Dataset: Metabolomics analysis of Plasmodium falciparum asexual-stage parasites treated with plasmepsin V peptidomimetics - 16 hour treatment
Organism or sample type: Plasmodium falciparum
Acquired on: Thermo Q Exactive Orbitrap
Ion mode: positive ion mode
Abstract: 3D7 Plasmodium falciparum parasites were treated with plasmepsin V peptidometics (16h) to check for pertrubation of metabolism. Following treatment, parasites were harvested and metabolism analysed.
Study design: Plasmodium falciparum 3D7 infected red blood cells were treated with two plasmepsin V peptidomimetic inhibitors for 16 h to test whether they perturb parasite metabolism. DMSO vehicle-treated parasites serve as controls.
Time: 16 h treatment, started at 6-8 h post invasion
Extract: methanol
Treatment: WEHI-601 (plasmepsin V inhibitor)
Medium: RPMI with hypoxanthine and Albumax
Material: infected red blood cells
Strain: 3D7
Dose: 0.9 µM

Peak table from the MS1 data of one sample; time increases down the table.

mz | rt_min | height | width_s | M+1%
413.789 | 13.82 | 8.9e4 | 5 | -
340.203 | 13.82 | 5.8e4 | 22 | -
167.080 | 13.82 | 5.6e4 | 8 | -
289.049 | 13.82 | 5.2e4 | 17 | -
148.068 | 13.83 | 1.4e5 | 19 | -
302.565 | 13.83 | 7.8e4 | 8 | -
341.100 | 13.83 | 7.4e4 | 6 | -
103.039 | 13.83 | 5.2e4 | 6 | -
183.064 | 13.85 | 7.6e4 | 19 | -
314.144 | 13.85 | 7.5e4 | 8 | -
549.032 | 13.85 | 6.9e4 | 6 | -
124.999 | 13.85 | 6.7e4 | 15 | -
212.068 | 13.85 | 6.1e4 | 7 | -
188.115 | 13.85 | 4.8e4 | 12 | -
362.075 | 13.86 | 2.8e5 | 14 | -
112.050 | 13.86 | 2.8e5 | 14 | -
237.063 | 13.86 | 2.7e5 | 15 | -
258.081 | 13.86 | 9.1e4 | 14 | -
345.069 | 13.86 | 6.5e4 | 9 | -
100.112 | 13.88 | 9.4e4 | 13 | -
796.780 | 13.88 | 5.9e4 | 7 | -
224.084 | 13.88 | 5.4e4 | 7 | -
375.223 | 13.89 | 3.6e5 | 14 | 23
187.060 | 13.91 | 1.4e5 | 15 | -
261.144 | 13.91 | 6.2e4 | 7 | -
128.070 | 13.91 | 4.8e4 | 8 | -
308.022 | 13.93 | 5.6e4 | 6 | -
817.709 | 13.93 | 5.5e4 | 9 | -
212.122 | 13.93 | 5.1e4 | 6 | -
384.149 | 13.94 | 1.4e5 | 24 | -
264.119 | 13.94 | 7.3e4 | 8 | -
885.534 | 13.94 | 5.1e4 | 9 | -
177.043 | 13.94 | 4.7e4 | 7 | -
97.028 | 13.94 | 4.1e4 | 11 | -
240.107 | 13.97 | 1.5e5 | 16 | -
285.047 | 13.97 | 6.3e4 | 11 | -
262.758 | 13.97 | 6.0e4 | 19 | -
334.693 | 13.97 | 5.4e4 | 7 | -
340.046 | 13.97 | 3.7e4 | 9 | -
412.137 | 13.99 | 3.6e5 | 16 | 21
472.376 | 13.99 | 8.3e4 | 7 | -
707.072 | 13.99 | 6.8e4 | 11 | -
308.032 | 14.00 | 2.9e5 | 9 | -
118.122 | 14.00 | 1.3e5 | 68 | -
251.069 | 14.00 | 8.7e4 | 3 | -
169.049 | 14.00 | 8.5e4 | 15 | -
212.133 | 14.00 | 7.9e4 | 8 | -
188.825 | 14.00 | 7.8e4 | 12 | -
336.690 | 14.00 | 7.5e4 | 15 | -
895.000 | 14.00 | 3.7e4 | 8 | -
715.062 | 14.02 | 4.2e5 | 16 | -
711.068 | 14.02 | 4.1e5 | 16 | 9
733.994 | 14.02 | 3.8e5 | 23 | 18
170.021 | 14.02 | 2.1e5 | 10 | -
330.139 | 14.02 | 1.2e5 | 10 | -
235.117 | 14.02 | 1.1e5 | 12 | -
132.025 | 14.02 | 8.0e4 | 11 | -
731.997 | 14.04 | 3.1e5 | 24 | -
717.059 | 14.04 | 2.4e5 | 16 | -
737.989 | 14.04 | 2.0e5 | 18 | -
756.919 | 14.04 | 1.8e5 | 19 | -
752.925 | 14.04 | 1.7e5 | 24 | -
729.999 | 14.04 | 1.2e5 | 21 | -
251.123 | 14.05 | 3.9e5 | 14 | -
145.049 | 14.05 | 2.4e5 | 14 | -
277.103 | 14.05 | 2.3e5 | 13 | -
290.080 | 14.05 | 2.2e5 | 18 | -
114.055 | 14.05 | 1.8e5 | 9 | -
179.055 | 14.05 | 1.5e5 | 4 | -
351.068 | 14.05 | 1.5e5 | 14 | -
719.055 | 14.05 | 1.4e5 | 12 | -
777.848 | 14.05 | 1.2e5 | 12 | -
340.302 | 14.05 | 1.1e5 | 113 | -
308.042 | 14.07 | 3.0e5 | 14 | -
709.071 | 14.07 | 3.0e5 | 11 | -
754.922 | 14.07 | 2.4e5 | 25 | -
163.060 | 14.07 | 1.7e5 | 15 | -
250.118 | 14.07 | 1.3e5 | 8 | -
132.049 | 14.08 | 3.0e5 | 11 | -
330.072 | 14.08 | 2.8e5 | 14 | -
203.052 | 14.08 | 2.1e5 | 12 | -
133.063 | 14.08 | 1.3e5 | 9 | -
413.790 | 14.08 | 1.2e5 | 6 | -
456.351 | 14.08 | 6.7e4 | 6 | -
132.106 | 14.10 | 1.9e5 | 6 | -
250.188 | 14.10 | 5.6e4 | 18 | -
615.172 | 14.11 | 4.0e5 | 10 | -
226.128 | 14.11 | 2.3e5 | 8 | -
405.984 | 14.11 | 1.8e5 | 13 | -
386.000 | 14.11 | 1.6e5 | 12 | -
710.307 | 14.11 | 1.6e5 | 12 | -
245.058 | 14.11 | 1.4e5 | 14 | -
276.119 | 14.11 | 6.5e4 | 13 | -
291.064 | 14.13 | 3.3e5 | 13 | -
653.128 | 14.13 | 2.4e5 | 8 | -
355.658 | 14.13 | 1.4e5 | 7 | -
758.915 | 14.13 | 8.8e4 | 20 | -
750.927 | 14.13 | 8.6e4 | 11 | -
717.465 | 14.13 | 8.3e4 | 9 | -
181.090 | 14.13 | 8.2e4 | 11 | -
571.820 | 14.13 | 8.1e4 | 7 | -
333.053 | 14.14 | 2.3e5 | 8 | -
766.995 | 14.14 | 2.1e5 | 8 | -
264.149 | 14.14 | 1.7e5 | 7 | -
307.945 | 14.14 | 1.1e5 | 7 | -
697.537 | 14.14 | 8.8e4 | 4 | -
691.084 | 14.16 | 3.6e5 | 8 | -
87.079 | 14.16 | 2.9e5 | 7 | -
439.159 | 14.16 | 2.4e5 | 7 | -
162.022 | 14.16 | 2.1e5 | 12 | -
731.037 | 14.16 | 2.0e5 | 8 | -
422.105 | 14.16 | 2.0e5 | 12 | -
804.954 | 14.16 | 1.8e5 | 7 | -
212.084 | 14.16 | 9.1e4 | 17 | -
368.028 | 14.16 | 7.6e4 | 9 | -
132.119 | 14.17 | 3.2e5 | 20 | -
277.229 | 14.17 | 2.9e5 | 14 | -
519.177 | 14.17 | 1.5e5 | 9 | -
346.068 | 14.17 | 9.1e4 | 7 | -
495.890 | 14.19 | 3.4e5 | 14 | -
497.888 | 14.19 | 2.1e5 | 16 | -
569.821 | 14.19 | 1.6e5 | 15 | -
115.050 | 14.19 | 1.4e5 | 10 | -
343.164 | 14.21 | 3.7e5 | 13 | -
114.066 | 14.21 | 3.5e5 | 13 | -
423.956 | 14.21 | 2.3e5 | 10 | -
170.032 | 14.22 | 3.7e5 | 13 | -
220.030 | 14.22 | 3.0e5 | 14 | -
413.287 | 14.22 | 2.5e5 | 6 | -
775.852 | 14.22 | 2.0e5 | 17 | -
156.054 | 14.22 | 1.9e5 | 5 | -
184.101 | 14.24 | 4.1e5 | 4 | -
157.074 | 14.24 | 3.4e5 | 25 | -
391.283 | 14.25 | 2.2e5 | 566 | -
358.244 | 14.25 | 2.2e5 | 9 | -
571.819 | 14.25 | 1.2e5 | 7 | -
114.893 | 14.27 | 2.4e5 | 16 | -
158.021 | 14.27 | 1.5e5 | 8 | -
815.702 | 14.27 | 7.5e4 | 24 | -
334.692 | 14.27 | 7.0e4 | 9 | -
188.825 | 14.28 | 1.6e5 | 11 | -
302.564 | 14.28 | 7.6e4 | 8 | -
292.058 | 14.30 | 2.2e5 | 4 | -
214.100 | 14.30 | 7.6e4 | 15 | -
186.828 | 14.31 | 1.6e5 | 13 | -
367.138 | 14.31 | 1.5e5 | 8 | -
340.301 | 14.31 | 1.2e5 | 24 | -
1008.072 | 14.31 | 6.5e4 | 5 | -
124.999 | 14.33 | 3.0e5 | 10 | -
719.684 | 14.33 | 1.1e5 | 10 | -
285.240 | 14.33 | 9.3e4 | 22 | -
98.984 | 14.35 | 2.0e5 | 8 | -
336.690 | 14.35 | 2.0e5 | 6 | -
158.081 | 14.35 | 1.3e5 | 16 | -
262.758 | 14.35 | 1.2e5 | 7 | -
190.071 | 14.35 | 1.1e5 | 8 | -
338.687 | 14.35 | 1.1e5 | 5 | -
410.622 | 14.35 | 1.1e5 | 6 | -
206.055 | 14.35 | 1.1e5 | 7 | -
132.101 | 14.35 | 8.1e4 | 9 | -
260.760 | 14.36 | 1.1e5 | 9 | -
86.096 | 14.36 | 1.0e5 | 14 | -
295.961 | 14.36 | 1.0e5 | 7 | -
185.070 | 14.38 | 2.0e5 | 17 | -
195.977 | 14.38 | 1.3e5 | 5 | -
268.103 | 14.38 | 8.0e4 | 5 | -
184.051 | 14.39 | 3.1e5 | 13 | -
227.677 | 14.39 | 2.4e5 | 43 | -
244.201 | 14.39 | 1.3e5 | 9 | -
100.112 | 14.39 | 1.3e5 | 8 | -
114.091 | 14.39 | 9.8e4 | 3 | -
237.108 | 14.39 | 9.4e4 | 7 | -
195.065 | 14.39 | 4.1e4 | 16 | -
184.046 | 14.41 | 2.9e5 | 5 | -
452.358 | 14.41 | 9.0e4 | 7 | -
400.243 | 14.41 | 4.8e4 | 11 | -
297.904 | 14.41 | 4.8e4 | 7 | -
156.024 | 14.41 | 4.5e4 | 15 | -
373.233 | 14.41 | 4.1e4 | 15 | -
184.104 | 14.42 | 4.2e5 | 8 | -
263.087 | 14.42 | 2.8e5 | 11 | -
156.101 | 14.42 | 2.0e5 | 6 | -
156.090 | 14.42 | 1.9e5 | 19 | -
306.129 | 14.42 | 1.6e5 | 12 | -
196.031 | 14.42 | 1.3e5 | 12 | -
156.059 | 14.42 | 1.2e5 | 9 | -
259.985 | 14.42 | 9.5e4 | 9 | -
156.127 | 14.42 | 8.5e4 | 18 | -
535.163 | 14.42 | 7.4e4 | 12 | -
250.807 | 14.42 | 7.1e4 | 5 | -
300.203 | 14.42 | 6.7e4 | 20 | -
168.862 | 14.42 | 6.1e4 | 7 | -
156.027 | 14.42 | 4.0e4 | 8 | -
335.860 | 14.44 | 1.4e5 | 9 | -
301.043 | 14.44 | 1.1e5 | 9 | -
337.857 | 14.44 | 1.1e5 | 7 | -
384.149 | 14.44 | 5.9e4 | 6 | -
189.123 | 14.47 | 9.2e4 | 10 | -
251.164 | 14.47 | 6.2e4 | 20 | -
95.060 | 14.47 | 4.1e4 | 11 | -
